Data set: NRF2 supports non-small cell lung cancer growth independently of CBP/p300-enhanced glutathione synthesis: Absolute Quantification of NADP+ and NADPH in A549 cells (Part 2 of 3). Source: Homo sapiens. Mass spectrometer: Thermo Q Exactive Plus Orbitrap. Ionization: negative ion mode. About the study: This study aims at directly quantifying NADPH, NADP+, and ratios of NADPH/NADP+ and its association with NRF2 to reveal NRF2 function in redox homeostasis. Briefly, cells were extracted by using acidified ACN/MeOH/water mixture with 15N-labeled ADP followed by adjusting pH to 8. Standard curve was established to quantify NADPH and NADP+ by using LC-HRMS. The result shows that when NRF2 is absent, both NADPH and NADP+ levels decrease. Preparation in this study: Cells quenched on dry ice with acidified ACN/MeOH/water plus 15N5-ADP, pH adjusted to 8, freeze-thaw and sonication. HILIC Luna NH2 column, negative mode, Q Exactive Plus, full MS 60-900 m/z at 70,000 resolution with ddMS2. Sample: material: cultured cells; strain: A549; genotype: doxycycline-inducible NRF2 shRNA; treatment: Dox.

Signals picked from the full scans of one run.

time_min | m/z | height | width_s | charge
0.27 | 132.982 | 6.4e5 | 2 | -
0.27 | 76.970 | 4.0e5 | 2 | -
0.28 | 94.981 | 1.2e6 | 3 | -
0.29 | 216.989 | 1.6e5 | 7 | -
0.31 | 132.982 | 6.6e5 | 4 | -
0.32 | 76.970 | 3.6e5 | 3 | -
0.33 | 73.030 | 6.3e5 | 37 | -
0.33 | 155.947 | 8.6e5 | 10 | -
0.33 | 172.082 | 4.9e5 | 6 | -
0.34 | 135.971 | 1.3e6 | 9 | -
0.35 | 172.081 | 5.2e5 | 8 | -
0.35 | 76.970 | 4.0e5 | 5 | -
0.35 | 60.020 | 6.8e4 | 3 | -
0.35 | 697.320 | 6.4e4 | 5 | -
0.37 | 281.108 | 6.9e4 | 3 | -
0.38 | 695.313 | 6.4e5 | 6 | 1
0.38 | 582.379 | 1.7e5 | 3 | -
0.38 | 562.371 | 7.7e4 | 3 | -
0.38 | 376.998 | 6.9e4 | 3 | -
0.39 | 216.989 | 2.0e5 | 3 | -
0.40 | 132.982 | 9.9e5 | 4 | -
0.40 | 99.007 | 8.1e5 | 1 | -
0.40 | 115.077 | 1.2e5 | 4 | -
0.40 | 148.008 | 1.4e6 | 1 | 1
0.40 | 125.098 | 1.3e6 | 4 | -
0.40 | 538.999 | 4.7e5 | 5 | -
0.40 | 554.347 | 4.2e5 | 4 | -
0.40 | 96.977 | 4.1e5 | 3 | -
0.40 | 371.121 | 3.3e5 | 5 | -
0.40 | 311.100 | 2.5e5 | 5 | -
0.40 | 580.363 | 2.4e5 | 4 | -
0.40 | 338.999 | 2.4e5 | 3 | -
0.40 | 442.980 | 1.5e5 | 3 | -
0.40 | 458.000 | 1.2e5 | 3 | -
0.40 | 524.984 | 8.9e4 | 2 | -
0.40 | 226.145 | 6.7e4 | 3 | -
0.40 | 552.331 | 6.5e4 | 3 | -
0.41 | 284.991 | 1.3e6 | 5 | -
0.41 | 235.103 | 3.7e5 | 1 | -
0.41 | 89.025 | 3.5e5 | 2 | -
